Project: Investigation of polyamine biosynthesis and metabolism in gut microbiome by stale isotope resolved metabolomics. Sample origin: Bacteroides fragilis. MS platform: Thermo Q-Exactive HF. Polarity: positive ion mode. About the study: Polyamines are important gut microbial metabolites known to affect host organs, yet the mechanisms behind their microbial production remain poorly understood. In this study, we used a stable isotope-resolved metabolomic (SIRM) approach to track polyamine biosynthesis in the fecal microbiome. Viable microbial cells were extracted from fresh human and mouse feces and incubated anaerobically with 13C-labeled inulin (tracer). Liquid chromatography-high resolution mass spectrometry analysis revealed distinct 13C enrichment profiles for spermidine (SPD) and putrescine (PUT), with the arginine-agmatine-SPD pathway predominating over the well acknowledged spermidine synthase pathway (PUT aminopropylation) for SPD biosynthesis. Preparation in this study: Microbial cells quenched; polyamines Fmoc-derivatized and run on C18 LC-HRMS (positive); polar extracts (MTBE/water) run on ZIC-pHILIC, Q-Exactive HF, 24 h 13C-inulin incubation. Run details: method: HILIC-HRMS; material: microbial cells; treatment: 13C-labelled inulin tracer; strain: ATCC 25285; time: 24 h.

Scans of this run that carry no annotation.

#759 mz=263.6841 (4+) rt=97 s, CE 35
TALL, >50%: 120.0577	123.1171	193.1386	202.1075
MEDIUM, 15-50%: 81.0705	102.0918	122.0545	143.0942	145.0497	302.1961	345.2388
SHORT, <15%: 114.5656	245.1497	293.1907

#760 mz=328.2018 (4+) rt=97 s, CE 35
TALL, >50%: 123.1171	143.0942	202.1075
MEDIUM, 15-50%: 145.0496	184.1334	216.1232
SHORT, <15%: 102.0918	114.5654	120.0577	193.1385	227.1390	245.1498	250.1545	346.1494

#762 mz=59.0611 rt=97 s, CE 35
TALL, >50%: 59.0612
SHORT, <15%: 58.0659

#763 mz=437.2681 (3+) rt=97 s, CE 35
TALL, >50%: 123.1171	202.1075
MEDIUM, 15-50%: 102.0918	143.0943	145.0496	184.1334	216.1232	246.1337	284.1859	284.6835	285.1824
SHORT, <15%: 159.0654	346.1499	485.2856

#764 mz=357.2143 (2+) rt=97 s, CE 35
TALL, >50%: 123.1171	143.0942	202.1074	216.1231	250.1543
MEDIUM, 15-50%: 81.0705	84.0814	102.0918	115.0393	120.0577	145.0497	159.0653	184.1333	250.6561

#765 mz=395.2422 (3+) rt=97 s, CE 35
TALL, >50%: 120.0577	123.1171	202.1075
MEDIUM, 15-50%: 84.0814	102.0918	122.0548	143.0942	145.0496	216.1232	284.1855	284.6834
SHORT, <15%: 159.0653	184.1333	285.1818

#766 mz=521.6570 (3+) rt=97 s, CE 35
TALL, >50%: 202.1075	216.1232
MEDIUM, 15-50%: 123.1171	159.0653	184.1334	284.1857	284.6833	285.1815	391.7435	450.2838	485.2856
SHORT, <15%: 145.0497	250.1546	699.4063

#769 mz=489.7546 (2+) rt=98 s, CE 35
TALL, >50%: 118.0688	123.1171	202.1075	216.1231
MEDIUM, 15-50%: 81.0705	84.0814	120.0577	159.0653	285.1809	318.1735	342.7163	382.6948	449.7765	450.2780

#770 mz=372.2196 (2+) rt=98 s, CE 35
TALL, >50%: 123.1171	143.0942	202.1074	216.1231	265.1595
MEDIUM, 15-50%: 81.0705	102.0918	120.0577	145.0496	159.0653	184.1332	193.1385	246.1336	250.1543

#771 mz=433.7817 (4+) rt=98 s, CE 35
TALL, >50%: 202.1074
MEDIUM, 15-50%: 123.1171	143.0942	145.0497	184.1334	216.1232	284.1856	284.6833	285.1824	393.2621	485.2858
SHORT, <15%: 193.1387	334.7277	585.3744

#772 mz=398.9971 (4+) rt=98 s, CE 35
TALL, >50%: 123.1170	202.1074
MEDIUM, 15-50%: 143.0942	145.0496	184.1333	216.1231	246.1335	284.1856	284.6835	346.1498
SHORT, <15%: 193.1388	245.1497	285.1824	485.2857

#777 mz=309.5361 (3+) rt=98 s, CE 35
TALL, >50%: 120.0577	123.1170	143.0941	202.1075	216.1231
MEDIUM, 15-50%: 81.0705	102.0918	114.5654	145.0495	159.0652	202.1215	416.2278
SHORT, <15%: 84.0814	245.1497

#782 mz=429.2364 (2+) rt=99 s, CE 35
TALL, >50%: 123.1170	202.1074	216.1231
MEDIUM, 15-50%: 81.0705	84.0814	143.0942	145.0496	159.0653	215.1153	250.1543	322.1754	346.1497	360.1653
SHORT, <15%: 184.1333

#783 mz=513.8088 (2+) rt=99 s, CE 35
TALL, >50%: 123.1171	202.1075	216.1232
MEDIUM, 15-50%: 81.0705	84.0814	102.0918	145.0497	159.0654	184.1334	246.1337	284.6832	285.1821	406.7488	513.8094

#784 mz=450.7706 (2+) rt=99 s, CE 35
TALL, >50%: 120.0577	123.1171	202.1074	216.1231
MEDIUM, 15-50%: 81.0705	84.0814	159.0653	284.1858
SHORT, <15%: 102.0918	122.0548	143.0942	145.0496	485.2857	699.4058

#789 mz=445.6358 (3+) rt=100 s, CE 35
TALL, >50%: 123.1170	202.1074
MEDIUM, 15-50%: 102.0917	143.0942	145.0496	184.1333	184.1697	284.1856	284.6832	285.1820	334.7275	445.6359	485.2853	585.3743

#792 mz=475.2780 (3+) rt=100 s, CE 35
TALL, >50%: 123.1170	202.1073	216.1230
MEDIUM, 15-50%: 143.0941	145.0496	159.0652	184.1333	215.1151	250.1544	284.1854	284.6831	285.1818	346.1494	403.9050

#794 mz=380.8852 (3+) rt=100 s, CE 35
TALL, >50%: 123.1170	143.0941	202.1073	216.1230
MEDIUM, 15-50%: 81.0705	84.0813	102.0918	120.0577	145.0495	159.0652	184.1332	215.1152	250.1541	346.1495

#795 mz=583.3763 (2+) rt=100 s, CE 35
TALL, >50%: 102.0917	123.1170	202.1073	216.1230	583.3767
MEDIUM, 15-50%: 84.0813	159.0652	184.1697	284.1856	285.1807	375.7667	476.3168	485.2855	566.5505

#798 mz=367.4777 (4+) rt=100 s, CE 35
TALL, >50%: 123.1170	202.1074
MEDIUM, 15-50%: 120.0577	143.0942	145.0496	184.1333	216.1231	284.1855	284.6834
SHORT, <15%: 102.0917	122.0547	250.1544	285.1828	485.2862

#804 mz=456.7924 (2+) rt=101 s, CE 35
TALL, >50%: 102.0918	123.1170	202.1073	246.1336
MEDIUM, 15-50%: 81.0705	84.0813	143.0941	145.0496	184.1333	216.1231	284.6831	285.1826	334.7274	456.7931

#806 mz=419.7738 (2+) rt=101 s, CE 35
TALL, >50%: 123.1170	202.1074	216.1231	312.7145
MEDIUM, 15-50%: 81.0705	84.0813	102.0917	140.1434	143.0941	159.0653	171.1253	184.1334	313.2158	419.7747

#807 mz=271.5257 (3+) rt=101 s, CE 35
TALL, >50%: 123.1171	143.0942	202.1075
MEDIUM, 15-50%: 81.0705	84.0814	102.0918	114.5654	145.0496	184.1333	193.1384	215.1515	245.1495	302.1960
SHORT, <15%: 120.0576

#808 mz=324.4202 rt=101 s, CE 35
TALL, >50%: 123.1170	202.1074
MEDIUM, 15-50%: 120.0576	143.0942	145.0496	184.1332	193.1386
SHORT, <15%: 202.1214	227.1390	245.1495	246.1336	284.1854	284.6834	302.1963

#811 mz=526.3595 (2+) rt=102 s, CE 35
TALL, >50%: 102.0917	123.1170	202.1074	526.3611
MEDIUM, 15-50%: 81.0705	84.0813	184.1332	184.1696	284.1857	284.6832	285.1811	334.7273	375.7667	476.3166

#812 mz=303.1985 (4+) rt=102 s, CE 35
TALL, >50%: 123.1170	143.0941	202.1074
MEDIUM, 15-50%: 102.0917	114.5654	145.0495	216.1232	245.1500	246.1332
SHORT, <15%: 84.0814	120.0577	184.1333	193.1385	227.1389

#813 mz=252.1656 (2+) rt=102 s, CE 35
TALL, >50%: 120.0577	123.1170	302.1961
MEDIUM, 15-50%: 80.0268	81.0704	102.0917	202.1073	202.1212	252.1658
SHORT, <15%: 122.0545	143.0940	145.0494	171.1251	304.8837

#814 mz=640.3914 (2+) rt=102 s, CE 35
TALL, >50%: 202.1073	216.1230
MEDIUM, 15-50%: 123.1170	159.0652	284.1855	285.1805	298.2014	391.7431	533.3324	640.3923
SHORT, <15%: 284.6830	432.7826	485.2855	533.8345

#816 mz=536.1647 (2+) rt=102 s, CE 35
TALL, >50%: 299.0615
MEDIUM, 15-50%: 84.0813	123.1170	167.0554	202.1073	216.1230	344.9763
SHORT, <15%: 102.0917	149.0449	281.0511	300.0624	359.0283	415.0364	517.3556

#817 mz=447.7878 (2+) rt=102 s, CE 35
TALL, >50%: 123.1170	202.1074	447.7876
MEDIUM, 15-50%: 81.0705	84.0814	102.0918	143.0941	145.0496	184.1332	246.1335	284.6832	339.2896	406.7485	407.2496

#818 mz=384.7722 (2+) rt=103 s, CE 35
TALL, >50%: 102.0917	123.1170	202.1073	384.7717
MEDIUM, 15-50%: 81.0705	143.0941	184.1332	184.1696	193.1384	234.1776	284.1855	284.6832	334.7275	335.2292

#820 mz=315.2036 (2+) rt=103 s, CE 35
TALL, >50%: 102.0917	123.1170	143.0941	193.1385	202.1073	246.1336
MEDIUM, 15-50%: 81.0704	84.0814	114.5655	120.0577	145.0496	265.1594	302.1960	315.2039

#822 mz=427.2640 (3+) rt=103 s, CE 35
TALL, >50%: 123.1170	202.1073	216.1230
MEDIUM, 15-50%: 143.0941	145.0496	159.0652	184.1333	250.1543	284.1857	284.6832	285.1831	355.8907
SHORT, <15%: 324.2170	356.2253

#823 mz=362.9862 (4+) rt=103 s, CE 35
TALL, >50%: 123.1170	143.0942	202.1074
MEDIUM, 15-50%: 102.0918	145.0496	184.1333	193.1387	216.1231	245.1496	284.6834	302.1963
SHORT, <15%: 250.1544	284.1856	285.1825

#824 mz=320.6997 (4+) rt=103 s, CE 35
TALL, >50%: 123.1170	143.0941	202.1073	216.1230
MEDIUM, 15-50%: 145.0495	159.0652	184.1332	245.1494	250.1542	416.2275
SHORT, <15%: 114.5654	190.1246	227.1389	243.1463

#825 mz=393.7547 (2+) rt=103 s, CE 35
TALL, >50%: 120.0577	123.1170	202.1073
MEDIUM, 15-50%: 81.0705	84.0813	102.0917	143.0941	145.0496	216.1230	284.1857	376.2592	393.7550
SHORT, <15%: 184.1696	585.3743

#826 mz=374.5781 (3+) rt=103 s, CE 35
TALL, >50%: 123.1170	202.1073
MEDIUM, 15-50%: 81.0705	84.0814	102.0917	143.0941	145.0495	171.1253	184.1332	216.1230	284.1854
SHORT, <15%: 140.1433	250.1542	284.6829

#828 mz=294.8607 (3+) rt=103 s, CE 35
TALL, >50%: 123.1170	143.0941	202.1074	216.1231
MEDIUM, 15-50%: 81.0705	102.0918	145.0496	159.0651	184.1333	193.1385	223.4875	245.1497	250.1541	302.1961

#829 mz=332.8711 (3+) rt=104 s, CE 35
TALL, >50%: 123.1170	143.0941	202.1073	216.1230
MEDIUM, 15-50%: 81.0705	145.0496	159.0652	184.1333	190.1246	245.1496	250.1543	261.4980	416.2276
SHORT, <15%: 227.1392

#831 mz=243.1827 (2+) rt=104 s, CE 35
TALL, >50%: 102.0917	123.1170	193.1385	202.1075	243.1828
MEDIUM, 15-50%: 81.0705	143.0941	145.0495	302.1960	345.2383
SHORT, <15%: 62.0608	85.0654	173.1235	193.6402

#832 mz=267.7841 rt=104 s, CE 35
TALL, >50%: 123.1170	143.0942	202.1074
MEDIUM, 15-50%: 102.0918	120.0577	145.0496	193.1385	245.1496
SHORT, <15%: 95.0859	114.5654	203.1107	223.4873	227.1390	243.1464

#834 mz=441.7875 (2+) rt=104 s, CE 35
TALL, >50%: 102.0917	123.1170	202.1073	216.1230	334.7274	441.7876
MEDIUM, 15-50%: 81.0705	84.0813	159.0651	184.1332	284.1855	284.6830	285.1818	335.2290

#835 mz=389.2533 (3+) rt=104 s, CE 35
TALL, >50%: 123.1170	202.1073	216.1231
MEDIUM, 15-50%: 81.0704	84.0813	102.0917	143.0941	159.0652	184.1333	193.1385	250.1542	284.1854	284.6830	317.8803

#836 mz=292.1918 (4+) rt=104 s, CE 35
TALL, >50%: 123.1170	143.0942	202.1074
MEDIUM, 15-50%: 81.0705	102.0918	114.5654	145.0495	193.1385	216.1230	245.1496	250.1544	302.1962
SHORT, <15%: 84.0813	184.1333

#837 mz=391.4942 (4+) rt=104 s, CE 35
TALL, >50%: 202.1073	216.1230
MEDIUM, 15-50%: 123.1170	143.0941	145.0496	149.0234	159.0652	184.1332	250.1542	284.1855	284.6833	285.1833
SHORT, <15%: 245.1495	485.2854

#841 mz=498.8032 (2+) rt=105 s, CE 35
TALL, >50%: 202.1073	216.1229
MEDIUM, 15-50%: 84.0813	123.1169	159.0651	284.6830	285.1824	391.7430	392.2446
SHORT, <15%: 81.0704	184.1331	284.1854	485.2852	498.8031

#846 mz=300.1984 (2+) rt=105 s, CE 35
TALL, >50%: 102.0917	123.1170	143.0941	193.1385	202.1073	216.1230
MEDIUM, 15-50%: 81.0705	159.0652	193.6403	245.1496	250.1542	300.1986	302.1961
SHORT, <15%: 324.2167

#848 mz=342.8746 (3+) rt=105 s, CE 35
TALL, >50%: 123.1170	143.0941	202.1074
MEDIUM, 15-50%: 81.0705	102.0917	114.5654	145.0496	159.0652	215.1151	216.1231	245.1495	246.1336	250.1543	346.1495

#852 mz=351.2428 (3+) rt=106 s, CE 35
TALL, >50%: 123.1170	193.1385	202.1073
MEDIUM, 15-50%: 81.0705	102.0917	143.0941	145.0496	184.1332	284.1856	284.6831	302.1961	317.8801	334.7275	351.2433

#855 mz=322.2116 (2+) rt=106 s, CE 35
TALL, >50%: 102.0917	123.1170	143.0941	202.1073	215.1516	216.1230
MEDIUM, 15-50%: 81.0705	145.0496	159.0652	165.1071	193.1385	246.1334	272.1671	322.2116

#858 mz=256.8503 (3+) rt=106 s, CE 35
TALL, >50%: 102.0917	123.1170	143.0941	193.1386	202.1073	302.1960
MEDIUM, 15-50%: 81.0704	85.0654	145.0495	193.6402	223.4874	245.1496	345.2380
SHORT, <15%: 234.1774

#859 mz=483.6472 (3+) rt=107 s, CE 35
TALL, >50%: 123.1170	202.1073	216.1230
MEDIUM, 15-50%: 102.0917	184.1332	284.1855	284.6831	285.1816	334.7275	391.7435	412.2725	412.6073	483.6463	485.2855

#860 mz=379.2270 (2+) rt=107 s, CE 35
TALL, >50%: 123.1170	143.0941	202.1073	216.1230
MEDIUM, 15-50%: 81.0705	84.0814	114.5654	145.0496	159.0652	165.1073	184.1333	246.1336	250.1545	272.1672

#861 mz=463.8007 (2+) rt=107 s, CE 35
TALL, >50%: 123.1170	202.1073	216.1230	463.8008
MEDIUM, 15-50%: 81.0705	84.0813	102.0917	145.0496	159.0652	184.1332	284.1854	285.1816	299.0616	356.7403

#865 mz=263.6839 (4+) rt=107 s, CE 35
TALL, >50%: 120.0577	123.1170	193.1385	202.1074
MEDIUM, 15-50%: 81.0705	102.0917	122.0547	143.0941	145.0495	193.6403	245.1497	302.1961	345.2385
SHORT, <15%: 293.1906

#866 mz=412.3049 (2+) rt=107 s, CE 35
TALL, >50%: 123.1170	198.0253	202.1074	312.2531
MEDIUM, 15-50%: 81.0705	102.0917	118.0687	145.0497	184.1333	283.2632	312.7547	340.3210
SHORT, <15%: 84.0814	143.0941

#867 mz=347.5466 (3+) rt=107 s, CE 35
TALL, >50%: 123.1170	143.0941	202.1074
MEDIUM, 15-50%: 81.0705	84.0814	102.0917	145.0496	159.0652	184.1332	216.1230	250.1542
SHORT, <15%: 114.5655	245.1497	284.1854

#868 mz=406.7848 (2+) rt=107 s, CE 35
TALL, >50%: 102.0918	123.1171	202.1074	406.7849
MEDIUM, 15-50%: 81.0705	84.0813	143.0942	145.0496	146.1175	184.1333	223.0635	284.1855	284.6835	356.7408

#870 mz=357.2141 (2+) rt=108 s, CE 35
TALL, >50%: 143.0941	202.1073	216.1230	250.1542
MEDIUM, 15-50%: 81.0704	123.1170	159.0652	250.6559	416.2277
SHORT, <15%: 84.0813	102.0917	115.0392	145.0495	184.1332

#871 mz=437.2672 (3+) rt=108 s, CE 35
TALL, >50%: 123.1170	202.1073	216.1230
MEDIUM, 15-50%: 102.0917	143.0941	145.0495	184.1332	246.1335	284.1855	284.6832	285.1819	346.1496
SHORT, <15%: 159.0652	215.1152
